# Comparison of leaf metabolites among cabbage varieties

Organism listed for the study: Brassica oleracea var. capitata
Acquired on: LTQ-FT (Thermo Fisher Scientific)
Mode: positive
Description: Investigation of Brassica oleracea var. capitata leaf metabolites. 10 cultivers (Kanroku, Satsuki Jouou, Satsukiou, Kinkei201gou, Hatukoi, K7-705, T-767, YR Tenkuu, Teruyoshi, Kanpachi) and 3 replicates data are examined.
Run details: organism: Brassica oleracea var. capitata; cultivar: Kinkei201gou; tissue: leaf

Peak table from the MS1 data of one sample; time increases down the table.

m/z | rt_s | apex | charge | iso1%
235.180 | 15 | 1.9e5 | - | -
235.180 | 25 | 2.6e5 | 1 | 22
309.005 | 25 | 6.4e4 | - | -
609.258 | 26 | 1.8e5 | 1 | 29
311.995 | 26 | 1.6e5 | 1 | 19
810.400 | 26 | 1.4e5 | 2 | 80
810.375 | 26 | 1.3e5 | 2 | 76
376.038 | 26 | 1.1e5 | 1 | 11
609.270 | 26 | 9.8e4 | - | -
810.417 | 29 | 7.4e5 | 2 | 78
309.004 | 29 | 9.8e4 | 1 | 3
540.613 | 29 | 7.1e4 | 3 | 59
810.919 | 47 | 5.6e5 | - | -
235.180 | 47 | 2.7e5 | 1 | 19
811.421 | 47 | 2.5e5 | - | -
311.995 | 47 | 1.6e5 | - | -
311.001 | 47 | 8.7e4 | - | -
309.004 | 47 | 8.6e4 | - | -
810.416 | 58 | 5.8e5 | - | -
376.038 | 58 | 9.7e4 | - | -
811.921 | 58 | 7.1e4 | - | -
818.414 | 58 | 6.8e4 | 2 | 74
308.001 | 64 | 2.1e5 | - | -
308.000 | 72 | 4.3e5 | 1 | 1
309.004 | 72 | 6.4e4 | 1 | 4
378.035 | 82 | 6.4e4 | - | -
311.001 | 89 | 7.3e4 | - | -
235.180 | 104 | 1.6e5 | 1 | 2
311.995 | 110 | 7.0e4 | - | -
376.038 | 111 | 8.5e4 | - | -
308.001 | 113 | 3.9e5 | - | -
235.180 | 113 | 2.0e5 | - | -
378.035 | 113 | 7.0e4 | - | -
609.281 | 127 | 2.9e6 | 1 | 27
308.001 | 127 | 1.1e6 | 1 | 13
1101.701 | 127 | 4.6e5 | 1 | 68
235.180 | 127 | 4.1e5 | 1 | 20
311.995 | 127 | 3.0e5 | - | -
810.375 | 127 | 2.4e5 | 2 | 84
810.400 | 127 | 2.4e5 | 2 | 100
376.038 | 127 | 1.6e5 | - | -
540.612 | 127 | 1.4e5 | 3 | 92
818.916 | 127 | 1.2e5 | 1 | 9
267.951 | 127 | 1.0e5 | - | -
235.179 | 127 | 8.6e4 | 1 | 21
1118.725 | 127 | 7.2e4 | - | -
1362.268 | 127 | 6.1e4 | - | -
307.998 | 128 | 1.7e5 | - | -
378.035 | 128 | 1.3e5 | - | -
376.039 | 128 | 1.2e5 | - | -
810.417 | 131 | 1.1e6 | 2 | 79
235.180 | 131 | 3.3e5 | 1 | 26
309.004 | 131 | 1.2e5 | - | -
311.001 | 131 | 1.1e5 | - | -
818.415 | 131 | 1.1e5 | 1 | 31
265.953 | 131 | 9.0e4 | - | -
625.277 | 131 | 7.7e4 | 1 | 26
1101.671 | 133 | 9.4e4 | 1 | 65
1361.266 | 133 | 7.4e4 | 2 | 93
376.038 | 144 | 9.2e4 | - | -
609.281 | 153 | 2.7e6 | 1 | 29
810.417 | 153 | 1.2e6 | 2 | 85
308.001 | 153 | 1.1e6 | 1 | 1
1101.702 | 153 | 3.7e5 | 1 | 65
810.376 | 153 | 1.6e5 | 2 | 78
376.038 | 153 | 1.5e5 | - | -
540.613 | 153 | 1.3e5 | 3 | 81
818.415 | 153 | 1.1e5 | 2 | 80
265.954 | 153 | 1.1e5 | 1 | 8
236.184 | 153 | 8.9e4 | - | -
625.277 | 153 | 8.8e4 | 1 | 28
1360.767 | 153 | 6.3e4 | 2 | 120
308.000 | 156 | 7.9e5 | 1 | 20
235.181 | 157 | 3.2e5 | - | -
810.400 | 157 | 1.6e5 | 2 | 84
309.004 | 157 | 1.0e5 | - | -
307.997 | 157 | 9.4e4 | - | -
307.994 | 157 | 6.6e4 | - | -
311.002 | 159 | 1.1e5 | - | -
810.416 | 176 | 6.1e5 | 2 | 74
235.180 | 176 | 2.5e5 | 1 | 20
810.373 | 176 | 9.3e4 | 2 | 83
810.900 | 176 | 9.2e4 | 1 | 13
376.038 | 176 | 8.9e4 | - | -
609.281 | 187 | 2.5e6 | 1 | 28
810.417 | 187 | 1.2e6 | 2 | 87
308.001 | 187 | 1.1e6 | 1 | 13
1101.700 | 187 | 4.1e5 | 1 | 59
311.995 | 187 | 2.6e5 | 1 | 18
810.373 | 187 | 1.9e5 | 2 | 78
810.400 | 187 | 1.9e5 | 2 | 73
376.038 | 187 | 1.6e5 | - | -
540.612 | 187 | 1.4e5 | 3 | 75
307.998 | 187 | 1.4e5 | - | -
378.035 | 187 | 1.3e5 | - | -
818.414 | 187 | 1.3e5 | 2 | 84
265.954 | 187 | 1.0e5 | - | -
267.951 | 187 | 9.1e4 | - | -
236.184 | 187 | 9.1e4 | - | -
625.276 | 187 | 7.2e4 | 1 | 31
311.995 | 193 | 1.1e5 | - | -
235.181 | 206 | 1.5e5 | - | -
235.180 | 214 | 2.8e5 | 1 | 5
309.997 | 218 | 1.1e6 | 1 | 1
376.038 | 218 | 2.4e5 | - | -
309.004 | 218 | 2.0e5 | - | -
378.035 | 218 | 2.0e5 | - | -
309.995 | 218 | 1.5e5 | 1 | 11
307.994 | 218 | 1.2e5 | - | -
811.401 | 218 | 1.2e5 | - | -
811.376 | 218 | 9.0e4 | 1 | 14
610.260 | 218 | 8.6e4 | 1 | 22
312.998 | 218 | 6.7e4 | - | -
236.184 | 220 | 9.3e4 | - | -
235.179 | 221 | 7.7e4 | - | -
308.002 | 222 | 1.3e6 | 1 | 12
609.281 | 224 | 3.5e6 | 1 | 27
810.417 | 224 | 1.7e6 | 2 | 90
1101.700 | 224 | 5.5e5 | 1 | 62
311.995 | 224 | 3.6e5 | 1 | 20
810.399 | 224 | 2.8e5 | 2 | 78
810.374 | 224 | 2.5e5 | 2 | 85
540.613 | 224 | 2.5e5 | 3 | 82
376.038 | 224 | 2.1e5 | 1 | 15
311.001 | 224 | 2.0e5 | 1 | 5
818.415 | 224 | 1.5e5 | 2 | 79
265.954 | 224 | 1.5e5 | - | -
267.951 | 224 | 1.4e5 | - | -
625.277 | 224 | 1.2e5 | 1 | 27
1217.558 | 224 | 1.1e5 | 1 | 75
1118.725 | 224 | 8.6e4 | 1 | 75
1360.762 | 224 | 7.5e4 | 2 | 137
308.001 | 225 | 1.5e6 | 1 | 11
309.004 | 225 | 2.0e5 | - | -
311.995 | 231 | 7.2e4 | - | -
609.282 | 249 | 3.0e6 | 1 | 30
810.418 | 249 | 1.3e6 | 2 | 89
308.001 | 249 | 1.2e6 | 1 | 13
235.181 | 249 | 4.6e5 | 1 | 17
1101.704 | 249 | 4.3e5 | 1 | 66
311.995 | 249 | 3.5e5 | 1 | 11
810.401 | 249 | 2.2e5 | 2 | 83
376.039 | 249 | 1.7e5 | 1 | 18
540.614 | 249 | 1.4e5 | - | -
818.417 | 249 | 1.1e5 | 2 | 85
265.954 | 249 | 1.1e5 | - | -
267.951 | 249 | 9.7e4 | - | -
625.278 | 249 | 7.9e4 | 1 | 28
308.000 | 252 | 5.4e5 | 1 | 28
311.001 | 264 | 6.6e4 | - | -
308.000 | 266 | 4.7e5 | - | -
235.180 | 272 | 3.1e5 | - | -
609.270 | 272 | 1.3e5 | - | -
311.001 | 272 | 1.1e5 | - | -
309.004 | 272 | 1.1e5 | - | -
810.901 | 272 | 8.7e4 | - | -
308.005 | 272 | 7.9e4 | - | -
818.415 | 272 | 7.6e4 | - | -
609.281 | 278 | 1.6e6 | 1 | 30
810.418 | 278 | 7.1e5 | 2 | 82
235.181 | 278 | 3.2e5 | 1 | 18
376.038 | 278 | 1.2e5 | 1 | 13
818.416 | 278 | 7.0e4 | 2 | 73
265.954 | 278 | 6.4e4 | - | -
267.951 | 278 | 6.4e4 | - | -
308.001 | 280 | 7.1e5 | 1 | 14
235.180 | 280 | 3.0e5 | 1 | 19
540.613 | 280 | 7.1e4 | 3 | 69
307.998 | 290 | 8.9e4 | - | -
309.995 | 290 | 6.4e4 | - | -
235.180 | 304 | 1.9e5 | - | -
308.001 | 307 | 7.8e5 | 1 | 14
311.995 | 307 | 2.0e5 | 1 | 21
811.922 | 307 | 1.2e5 | 1 | 6
378.035 | 307 | 1.1e5 | 1 | 17
810.900 | 307 | 1.0e5 | - | -
818.415 | 307 | 9.0e4 | 1 | 38
810.437 | 307 | 7.2e4 | 2 | 88
540.612 | 307 | 6.9e4 | - | -
267.951 | 307 | 6.9e4 | - | -
1361.265 | 307 | 6.4e4 | 2 | 88
235.180 | 318 | 2.4e5 | 1 | 23
378.035 | 318 | 8.4e4 | - | -
309.003 | 318 | 7.5e4 | 1 | 27
307.994 | 318 | 7.5e4 | 1 | 17
235.179 | 318 | 6.4e4 | 1 | 18
810.418 | 319 | 6.9e5 | 2 | 91
610.284 | 319 | 5.1e5 | 1 | 19
1102.702 | 319 | 1.8e5 | - | -
810.400 | 319 | 1.2e5 | 2 | 99
810.373 | 319 | 1.2e5 | 2 | 87
307.998 | 319 | 1.0e5 | 1 | 12
308.002 | 321 | 6.7e5 | 1 | 1
609.271 | 321 | 3.2e5 | 1 | 23
609.300 | 321 | 8.9e4 | - | -
309.004 | 321 | 7.6e4 | - | -
235.180 | 331 | 1.9e5 | - | -
609.280 | 341 | 2.2e6 | - | -
810.416 | 341 | 1.0e6 | 2 | 95
308.001 | 341 | 8.9e5 | 1 | 14
1101.699 | 341 | 3.2e5 | - | -
311.995 | 341 | 2.2e5 | 1 | 20
810.399 | 341 | 1.6e5 | 2 | 94
810.373 | 341 | 1.6e5 | 2 | 88
376.038 | 341 | 1.4e5 | - | -
378.035 | 341 | 1.3e5 | - | -
540.612 | 341 | 1.1e5 | 3 | 106
818.414 | 341 | 1.1e5 | 2 | 72
265.954 | 341 | 9.1e4 | - | -
267.951 | 341 | 8.6e4 | - | -
625.276 | 341 | 7.3e4 | 1 | 22
1103.705 | 341 | 6.6e4 | 1 | 25
236.184 | 341 | 6.1e4 | - | -
308.001 | 353 | 5.8e5 | 1 | 1
609.270 | 353 | 1.2e5 | - | -
376.039 | 353 | 1.0e5 | - | -
309.004 | 353 | 7.5e4 | 1 | 15
308.000 | 364 | 6.3e5 | - | -
311.994 | 364 | 1.5e5 | 1 | 16
810.373 | 364 | 9.7e4 | 2 | 80
810.419 | 366 | 7.1e5 | 2 | 88
810.401 | 366 | 1.1e5 | 1 | 38
609.282 | 368 | 2.0e6 | 1 | 33
378.036 | 368 | 5.5e5 | - | -
376.039 | 368 | 4.5e5 | 1 | 18
609.272 | 368 | 3.3e5 | - | -
236.184 | 368 | 1.1e5 | - | -
381.079 | 371 | 1.7e5 | - | -
427.095 | 376 | 1.2e5 | - | -
325.120 | 376 | 7.3e4 | - | -
174.076 | 379 | 6.3e4 | - | -
381.079 | 383 | 3.8e5 | 1 | 14
544.198 | 383 | 7.4e4 | - | -
276.119 | 384 | 3.1e5 | - | -
618.235 | 384 | 2.3e5 | 1 | 21
723.195 | 384 | 1.9e5 | 1 | 28
1065.311 | 384 | 8.1e4 | 1 | 35
489.192 | 384 | 6.6e4 | 1 | 27
458.186 | 386 | 3.7e5 | 1 | 21
685.239 | 386 | 1.3e5 | - | -
343.123 | 386 | 7.7e4 | - | -
490.176 | 388 | 3.8e5 | 1 | 12
1044.382 | 388 | 1.1e5 | 1 | 54
503.207 | 388 | 1.1e5 | - | -
522.202 | 388 | 7.5e4 | - | -
360.146 | 388 | 7.1e4 | - | -
490.161 | 388 | 6.2e4 | - | -
360.150 | 390 | 5.4e5 | 1 | 14
264.072 | 390 | 3.4e5 | 1 | 14
702.266 | 390 | 3.0e5 | 1 | 27
360.141 | 390 | 7.2e4 | - | -
606.187 | 391 | 6.9e4 | - | -
382.082 | 391 | 6.2e4 | - | -
504.192 | 393 | 5.3e5 | 1 | 22
264.071 | 393 | 4.0e5 | 1 | 12
264.066 | 393 | 6.6e4 | 1 | 21
623.214 | 393 | 6.3e4 | 1 | 23
335.064 | 395 | 1.5e5 | - | -
677.180 | 395 | 1.3e5 | - | -
264.069 | 395 | 8.3e4 | 1 | 18
644.143 | 395 | 6.6e4 | - | -
378.035 | 396 | 2.4e5 | 1 | 16
381.079 | 403 | 1.1e5 | - | -
263.016 | 405 | 1.8e5 | - | -
380.032 | 407 | 7.8e4 | - | -
242.087 | 408 | 1.6e5 | - | -
441.066 | 411 | 1.1e5 | - | -
541.118 | 413 | 4.1e5 | - | -
342.138 | 413 | 1.6e5 | - | -
159.113 | 416 | 5.1e5 | - | -
308.091 | 416 | 4.7e5 | - | -
308.088 | 416 | 1.3e5 | - | -
159.112 | 416 | 1.2e5 | - | -
159.111 | 416 | 1.2e5 | - | -
159.113 | 423 | 1.2e5 | - | -
210.061 | 485 | 1.1e5 | - | -
235.180 | 490 | 1.5e5 | - | -
235.180 | 545 | 1.4e5 | - | -
1118.721 | 550 | 8.1e4 | - | -
308.088 | 602 | 3.0e5 | - | -
210.061 | 614 | 2.2e5 | 1 | 4
402.087 | 614 | 1.2e5 | - | -
409.019 | 614 | 8.0e4 | 1 | 13
437.972 | 617 | 6.1e4 | - | -
235.180 | 630 | 1.4e5 | 1 | 3
307.083 | 677 | 2.0e5 | 1 | 4
235.180 | 677 | 1.4e5 | - | -
613.159 | 677 | 1.0e5 | 1 | 19
173.128 | 706 | 1.0e5 | - | -
235.180 | 718 | 1.4e5 | - | -
173.128 | 725 | 4.3e5 | 1 | 7
173.126 | 725 | 9.8e4 | - | -
263.140 | 728 | 9.1e4 | - | -
173.129 | 728 | 6.7e4 | - | -
132.102 | 728 | 6.2e4 | - | -
263.142 | 733 | 3.6e5 | - | -
235.180 | 733 | 1.5e5 | 1 | 22
223.108 | 733 | 1.4e5 | - | -
313.121 | 735 | 2.1e5 | - | -
369.129 | 735 | 7.3e4 | - | -
235.180 | 736 | 1.6e5 | 1 | 21
268.104 | 738 | 1.8e5 | - | -
173.128 | 749 | 3.7e5 | 1 | 14
173.126 | 749 | 8.3e4 | - | -
609.256 | 749 | 6.8e4 | - | -
173.128 | 753 | 4.6e5 | 1 | 11
173.127 | 753 | 1.1e5 | - | -
323.069 | 770 | 1.2e5 | 2 | 32
645.130 | 770 | 8.4e4 | 1 | 20
235.180 | 774 | 1.6e5 | 1 | 2
810.916 | 775 | 1.5e5 | - | -
235.180 | 794 | 1.7e5 | 1 | 22
235.180 | 805 | 1.7e5 | - | -
325.139 | 814 | 8.4e4 | 1 | 12
325.139 | 826 | 3.5e5 | 1 | 13
810.415 | 877 | 1.9e5 | - | -
166.086 | 878 | 3.9e5 | 1 | 15
311.142 | 878 | 1.7e5 | 1 | 15
166.084 | 878 | 8.4e4 | - | -
207.113 | 880 | 8.1e5 | 1 | 11
207.111 | 880 | 1.4e5 | 1 | 14
207.114 | 880 | 1.1e5 | - | -
166.084 | 880 | 9.9e4 | 1 | 20
166.086 | 882 | 5.3e5 | 1 | 11
207.110 | 882 | 1.4e5 | 1 | 14
166.087 | 882 | 9.8e4 | - | -
630.141 | 886 | 6.1e4 | - | -
385.106 | 888 | 6.7e4 | - | -
482.089 | 890 | 9.9e4 | 1 | 14
235.180 | 894 | 2.0e5 | 1 | 20
235.180 | 901 | 2.0e5 | - | -
220.118 | 907 | 6.7e4 | - | -
235.180 | 908 | 2.0e5 | - | -
811.418 | 908 | 7.2e4 | - | -
354.078 | 915 | 2.0e5 | - | -
235.180 | 919 | 2.0e5 | 1 | 22
1119.724 | 928 | 8.4e4 | - | -
235.180 | 934 | 2.2e5 | 1 | 21
789.208 | 934 | 8.1e4 | 1 | 27
773.213 | 966 | 1.4e5 | 1 | 41
448.194 | 990 | 6.3e4 | - | -
378.035 | 992 | 3.8e5 | 1 | 14
355.102 | 996 | 1.3e6 | 1 | 20
726.224 | 996 | 2.6e5 | 1 | 29
235.180 | 996 | 2.4e5 | 1 | 22
355.099 | 996 | 2.3e5 | 1 | 18
355.094 | 996 | 1.8e5 | 1 | 15
372.129 | 996 | 1.0e5 | 1 | 14
1118.721 | 1011 | 1.2e5 | - | -
205.097 | 1027 | 4.4e5 | 1 | 4
670.184 | 1027 | 2.8e5 | 1 | 29
857.249 | 1027 | 2.3e5 | 1 | 37
246.124 | 1027 | 2.2e5 | 1 | 17
483.121 | 1027 | 2.2e5 | 1 | 20
205.096 | 1027 | 1.1e5 | 1 | 17
1118.246 | 1027 | 9.1e4 | 1 | 58
205.094 | 1027 | 7.4e4 | - | -
653.145 | 1027 | 6.2e4 | - | -
653.158 | 1029 | 9.2e5 | 1 | 28
931.183 | 1029 | 1.2e5 | 1 | 27
1021.263 | 1029 | 1.2e5 | 1 | 43
466.080 | 1029 | 7.4e4 | 1 | 15
466.088 | 1029 | 6.6e4 | - | -
573.201 | 1029 | 6.5e4 | 1 | 40
1101.220 | 1029 | 6.2e4 | 1 | 58
466.095 | 1031 | 8.1e5 | 1 | 17
369.108 | 1031 | 1.6e5 | 1 | 14
914.156 | 1031 | 1.5e5 | 1 | 35
369.102 | 1031 | 1.4e5 | 1 | 17
834.200 | 1031 | 1.1e5 | 1 | 40
369.115 | 1031 | 7.1e4 | - | -
817.156 | 1031 | 6.6e4 | 1 | 39
369.111 | 1032 | 8.6e5 | 1 | 19
817.173 | 1032 | 4.2e5 | 1 | 33
1101.696 | 1032 | 2.4e5 | 1 | 61
449.068 | 1032 | 1.7e5 | 1 | 15
817.130 | 1032 | 6.6e4 | 1 | 34
566.208 | 1052 | 3.5e5 | 1 | 31
235.180 | 1058 | 2.6e5 | 1 | 23
702.296 | 1058 | 9.7e4 | - | -
380.032 | 1090 | 1.3e5 | 1 | 22
386.051 | 1094 | 2.6e5 | 1 | 16
339.107 | 1099 | 2.3e5 | - | -
355.102 | 1101 | 2.0e5 | 1 | 13
318.156 | 1111 | 8.6e5 | 1 | 2
319.159 | 1111 | 2.0e5 | 1 | 8
318.153 | 1111 | 1.6e5 | 1 | 24
318.149 | 1111 | 1.6e5 | 1 | 26
399.121 | 1117 | 6.6e5 | 1 | 26
700.281 | 1117 | 1.1e5 | 1 | 36
479.078 | 1118 | 1.5e5 | 1 | 19
399.127 | 1118 | 7.4e4 | 1 | 19
496.105 | 1120 | 6.4e5 | 1 | 18
877.194 | 1120 | 2.4e5 | 1 | 32
974.177 | 1120 | 1.4e5 | 1 | 31
399.111 | 1120 | 1.2e5 | 1 | 17
1087.352 | 1120 | 6.1e4 | 1 | 60
513.132 | 1122 | 8.6e4 | 1 | 18
496.098 | 1122 | 6.7e4 | - | -
470.105 | 1133 | 1.3e5 | - | -
